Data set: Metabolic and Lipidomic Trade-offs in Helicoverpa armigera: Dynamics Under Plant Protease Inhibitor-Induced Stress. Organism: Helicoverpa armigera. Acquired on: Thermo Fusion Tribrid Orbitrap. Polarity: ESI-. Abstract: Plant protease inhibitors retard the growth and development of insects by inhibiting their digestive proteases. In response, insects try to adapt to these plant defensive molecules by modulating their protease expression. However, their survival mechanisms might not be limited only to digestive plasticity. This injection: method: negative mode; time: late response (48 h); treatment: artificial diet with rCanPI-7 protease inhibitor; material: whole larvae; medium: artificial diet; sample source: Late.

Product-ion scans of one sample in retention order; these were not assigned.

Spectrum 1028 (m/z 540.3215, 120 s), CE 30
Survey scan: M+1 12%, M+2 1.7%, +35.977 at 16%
Main peaks [> 25 %] at m/z 253.217,254.221,255.224.
Other peaks [≤ 25 %] at m/z 242.081,480.301.

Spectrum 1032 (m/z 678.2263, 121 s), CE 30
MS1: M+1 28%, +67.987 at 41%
Main peaks [> 25 %] at m/z 152.995,277.217,474.263,542.251.
Other peaks [≤ 25 %] at m/z 115.078,115.157,163.882,188.227,205.037,246.266,403.692,455.221,562.946.

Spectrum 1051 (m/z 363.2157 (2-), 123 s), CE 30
Main peaks [> 25 %] at m/z 295.228.
Other peaks [≤ 25 %] at m/z 148.814,148.821,148.828,148.836,148.843,148.850,171.102,173.491,195.139,277.217,317.161,317.210.

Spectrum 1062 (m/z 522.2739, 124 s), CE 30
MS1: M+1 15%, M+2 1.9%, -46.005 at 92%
Main peaks [> 25 %] at m/z 152.996,155.000.
Other peaks [≤ 25 %] at m/z 78.959,153.999,171.007,433.238,434.240,435.241.

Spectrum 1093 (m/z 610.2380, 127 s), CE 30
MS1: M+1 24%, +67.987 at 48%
Main peaks [> 25 %] at m/z 152.996,277.217,474.262,542.250.
Other peaks [≤ 25 %] at m/z 83.090,90.887,218.200,262.010,279.234,280.020,285.238,304.765,309.188,309.899,429.696,455.218.

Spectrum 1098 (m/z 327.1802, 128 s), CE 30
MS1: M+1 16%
Main peaks [> 25 %] at m/z 327.181.
Other peaks [≤ 25 %] at m/z 89.954,91.923,102.949,142.954,146.938,174.956,185.007.

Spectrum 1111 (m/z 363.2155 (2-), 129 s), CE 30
Main peaks [> 25 %] at m/z 277.217,295.228.
Other peaks [≤ 25 %] at m/z 75.216,79.197,79.214,158.978,171.103,173.486,195.139,223.018,230.975,231.555,241.511,307.885,317.210,402.991,463.873,487.320,511.949,528.233,530.843,629.189,679.446.

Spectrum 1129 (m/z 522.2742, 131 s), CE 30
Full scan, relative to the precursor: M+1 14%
Main peaks [> 25 %] at m/z 152.996,155.000.
Other peaks [≤ 25 %] at m/z 93.019,117.001,153.999,171.007,263.795,279.234,434.242,435.243.

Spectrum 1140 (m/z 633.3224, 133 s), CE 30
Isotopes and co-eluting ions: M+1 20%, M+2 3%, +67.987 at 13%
Main peaks [> 25 %] at m/z 112.986.
Other peaks [≤ 25 %] at m/z 113.989,279.234,280.238.

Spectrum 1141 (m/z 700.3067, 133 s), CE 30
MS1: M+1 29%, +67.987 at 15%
Main peaks [> 25 %] at m/z 112.986.
Other peaks [≤ 25 %] at m/z 180.973,229.920,406.813,485.695,687.335.

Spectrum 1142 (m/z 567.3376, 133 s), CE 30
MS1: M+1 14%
Main peaks [> 25 %] at m/z 279.233,280.236,281.239,282.242.
Other peaks [≤ 25 %] at m/z 507.318.

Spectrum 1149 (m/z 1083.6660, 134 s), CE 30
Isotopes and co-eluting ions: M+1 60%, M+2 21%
Main peaks [> 25 %] at m/z 279.233,504.310.

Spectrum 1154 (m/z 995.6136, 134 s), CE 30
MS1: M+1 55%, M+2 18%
Main peaks [> 25 %] at m/z 279.233.
Other peaks [≤ 25 %] at m/z 476.279.

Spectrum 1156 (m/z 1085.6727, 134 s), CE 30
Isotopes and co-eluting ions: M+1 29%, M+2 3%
Main peaks [> 25 %] at m/z 279.233,280.236,504.310,505.313.
Other peaks [≤ 25 %] at m/z 281.239,506.316.

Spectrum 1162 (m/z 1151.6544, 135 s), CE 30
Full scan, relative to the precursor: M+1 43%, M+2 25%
Main peaks [> 25 %] at m/z 112.986,279.233.
Other peaks [≤ 25 %] at m/z 166.886,270.827,273.813,327.779,405.349,443.733,504.310,534.711,542.493,656.088,836.105.

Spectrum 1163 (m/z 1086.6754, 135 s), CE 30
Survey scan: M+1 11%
Main peaks [> 25 %] at m/z 279.233,280.236,281.239,505.313,506.315.
Other peaks [≤ 25 %] at m/z 148.807,148.818,148.828,148.839,148.849,148.860,282.243,504.309,507.319.

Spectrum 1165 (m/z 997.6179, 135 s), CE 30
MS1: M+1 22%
Main peaks [> 25 %] at m/z 279.233,280.236,281.239.
Other peaks [≤ 25 %] at m/z 214.048,476.278,477.282,478.285.

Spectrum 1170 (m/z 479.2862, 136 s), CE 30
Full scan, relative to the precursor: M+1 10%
Main peaks [> 25 %] at m/z 279.233,280.237,281.239,282.242.
Other peaks [≤ 25 %] at m/z 216.052.

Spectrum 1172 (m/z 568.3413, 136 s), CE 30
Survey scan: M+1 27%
Main peaks [> 25 %] at m/z 279.233,280.237,281.239,282.242,283.244.
Other peaks [≤ 25 %] at m/z 243.083,244.085,507.319,508.320.

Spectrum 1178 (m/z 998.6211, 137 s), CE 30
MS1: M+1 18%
Main peaks [> 25 %] at m/z 279.233,280.236,281.239.
Other peaks [≤ 25 %] at m/z 152.996,214.049,282.242,476.278,477.282,478.285,479.288.

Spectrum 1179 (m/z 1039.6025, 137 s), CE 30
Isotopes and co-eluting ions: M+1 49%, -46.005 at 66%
Main peaks [> 25 %] at m/z 148.819,148.830,148.841,152.996,433.236.
Other peaks [≤ 25 %] at m/z 148.811,148.852,148.862,148.873,254.966,646.389.

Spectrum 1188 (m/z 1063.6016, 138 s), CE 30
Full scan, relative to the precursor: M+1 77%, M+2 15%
Main peaks [> 25 %] at m/z 279.233,476.278.
Other peaks [≤ 25 %] at m/z 544.270.

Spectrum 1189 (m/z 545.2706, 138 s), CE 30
Main peaks [> 25 %] at m/z 279.233,280.236.
Other peaks [≤ 25 %] at m/z 214.049,477.282.

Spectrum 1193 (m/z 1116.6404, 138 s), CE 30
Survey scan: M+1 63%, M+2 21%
Main peaks [> 25 %] at m/z 152.996,597.305.
Other peaks [≤ 25 %] at m/z 145.000,241.012,254.849,281.249,293.706,315.050,406.008,406.040,583.446,772.585.

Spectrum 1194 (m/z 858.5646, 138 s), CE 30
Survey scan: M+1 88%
Main peaks [> 25 %] at m/z 279.233.
Other peaks [≤ 25 %] at m/z 476.279.

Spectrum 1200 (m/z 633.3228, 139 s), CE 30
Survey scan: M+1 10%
Main peaks [> 25 %] at m/z 112.985.
Other peaks [≤ 25 %] at m/z 113.989,279.234,280.237.

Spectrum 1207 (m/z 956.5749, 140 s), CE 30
Main peaks [> 25 %] at m/z 279.233,280.236,281.240.
Other peaks [≤ 25 %] at m/z 84.052,214.048,245.810,246.946,282.243,300.316,476.280,477.283,478.289,479.290,637.583.

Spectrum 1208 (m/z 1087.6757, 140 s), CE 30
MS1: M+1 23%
Main peaks [> 25 %] at m/z 279.234,280.236,281.241,506.316.
Other peaks [≤ 25 %] at m/z 79.885,137.131,153.870,183.992,282.242,406.955,406.982,504.312,505.314,507.319,787.010,863.767.

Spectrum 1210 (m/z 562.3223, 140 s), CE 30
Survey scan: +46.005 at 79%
Main peaks [> 25 %] at m/z 277.217.
Other peaks [≤ 25 %] at m/z 122.060,152.995,163.076,224.069,242.081,279.233,280.236,502.294.

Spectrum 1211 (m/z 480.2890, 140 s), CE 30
Main peaks [> 25 %] at m/z 279.233,280.236,281.239,282.242,283.245.
Other peaks [≤ 25 %] at m/z 148.810,148.821,148.831,148.842,148.853,148.863,148.883,152.996,155.000,157.986,186.088,287.360,293.871,363.322,433.280.

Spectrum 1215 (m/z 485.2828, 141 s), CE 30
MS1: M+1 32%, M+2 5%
Main peaks [> 25 %] at m/z 485.283.
Other peaks [≤ 25 %] at m/z 485.200,485.217,485.366.

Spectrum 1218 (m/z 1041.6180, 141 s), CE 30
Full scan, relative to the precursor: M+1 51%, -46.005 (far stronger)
Main peaks [> 25 %] at m/z 152.996,435.252.
Other peaks [≤ 25 %] at m/z 78.959,171.006,435.286,522.284.

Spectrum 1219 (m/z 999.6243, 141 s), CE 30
Main peaks [> 25 %] at m/z 152.996,280.237,435.252.
Other peaks [≤ 25 %] at m/z 78.959,171.006,279.233,281.239,282.243,477.283,478.287,522.282.

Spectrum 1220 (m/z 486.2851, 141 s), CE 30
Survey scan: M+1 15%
Main peaks [> 25 %] at m/z 486.286.
Other peaks [≤ 25 %] at m/z 173.486.

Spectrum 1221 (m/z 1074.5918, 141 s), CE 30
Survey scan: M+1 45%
Main peaks [> 25 %] at m/z 152.996,597.305.
Other peaks [≤ 25 %] at m/z 131.009,221.912,241.012,268.928,279.233,280.237,281.249,315.049,326.747,406.971,407.038,504.312,505.315,509.347,509.921,562.225,601.272,775.177,854.275.

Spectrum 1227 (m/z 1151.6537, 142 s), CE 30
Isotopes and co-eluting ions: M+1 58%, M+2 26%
Main peaks [> 25 %] at m/z 112.986,148.822,148.832,148.844,279.233.
Other peaks [≤ 25 %] at m/z 84.971,104.121,124.006,148.812,148.854,148.865,148.925,235.905,273.782,565.016,998.654.

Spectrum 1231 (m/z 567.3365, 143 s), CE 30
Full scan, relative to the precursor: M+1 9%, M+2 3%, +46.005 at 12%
Main peaks [> 25 %] at m/z 279.233,280.237,281.239,282.242.
Other peaks [≤ 25 %] at m/z 100.934,507.318.

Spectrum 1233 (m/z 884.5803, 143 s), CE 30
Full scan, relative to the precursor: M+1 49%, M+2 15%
Main peaks [> 25 %] at m/z 279.233.
Other peaks [≤ 25 %] at m/z 476.278.

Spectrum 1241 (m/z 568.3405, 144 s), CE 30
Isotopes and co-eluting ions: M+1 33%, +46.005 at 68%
Main peaks [> 25 %] at m/z 279.233,280.236,281.239,282.242,283.244.
Other peaks [≤ 25 %] at m/z 100.933,101.934,153.976,158.975,311.234,349.233,408.946,508.322.

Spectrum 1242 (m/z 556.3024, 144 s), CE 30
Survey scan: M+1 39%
Main peaks [> 25 %] at m/z 279.233.
Other peaks [≤ 25 %] at m/z 280.236,281.239,504.309.

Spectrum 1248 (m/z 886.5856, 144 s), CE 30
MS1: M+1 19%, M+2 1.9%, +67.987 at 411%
Main peaks [> 25 %] at m/z 279.233,280.236,281.239.
Other peaks [≤ 25 %] at m/z 214.049,476.279,477.283,478.287.

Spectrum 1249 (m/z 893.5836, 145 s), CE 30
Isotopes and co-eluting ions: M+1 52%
Main peaks [> 25 %] at m/z 485.283.

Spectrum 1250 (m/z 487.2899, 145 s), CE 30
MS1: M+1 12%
Main peaks [> 25 %] at m/z 487.289.
Other peaks [≤ 25 %] at m/z 300.895,308.955,337.960,337.983.

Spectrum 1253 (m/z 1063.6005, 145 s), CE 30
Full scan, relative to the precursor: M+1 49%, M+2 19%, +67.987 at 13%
Main peaks [> 25 %] at m/z 279.233,476.278.
Other peaks [≤ 25 %] at m/z 407.149,544.264.

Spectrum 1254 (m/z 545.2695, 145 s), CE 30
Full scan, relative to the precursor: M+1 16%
Main peaks [> 25 %] at m/z 279.233,280.236.
Other peaks [≤ 25 %] at m/z 477.281.

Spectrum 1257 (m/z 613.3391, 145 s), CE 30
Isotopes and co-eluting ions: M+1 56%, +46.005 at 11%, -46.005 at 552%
Main peaks [> 25 %] at m/z 613.339.
Other peaks [≤ 25 %] at m/z 80.953,102.964,109.059,217.087,257.155,277.181,279.233,280.237,282.243,335.151,355.177,477.282.

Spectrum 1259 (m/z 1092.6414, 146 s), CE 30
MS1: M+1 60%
Main peaks [> 25 %] at m/z 279.233,476.279.
Other peaks [≤ 25 %] at m/z 148.810,148.820,148.831,148.841,148.851,148.862,395.751,813.349.

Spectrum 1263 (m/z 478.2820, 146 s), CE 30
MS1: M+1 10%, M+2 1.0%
Main peaks [> 25 %] at m/z 279.233,280.237,281.239.

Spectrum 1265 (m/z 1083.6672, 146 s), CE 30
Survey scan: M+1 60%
Main peaks [> 25 %] at m/z 279.233,504.310.

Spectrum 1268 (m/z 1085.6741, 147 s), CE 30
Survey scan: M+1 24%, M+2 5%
Main peaks [> 25 %] at m/z 279.233,280.236,504.310,505.313,506.316.
Other peaks [≤ 25 %] at m/z 242.080,281.239,405.881,485.284.

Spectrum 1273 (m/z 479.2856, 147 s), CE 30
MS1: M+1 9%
Main peaks [> 25 %] at m/z 279.233,280.236,281.239,282.242.
Other peaks [≤ 25 %] at m/z 152.996,171.006.
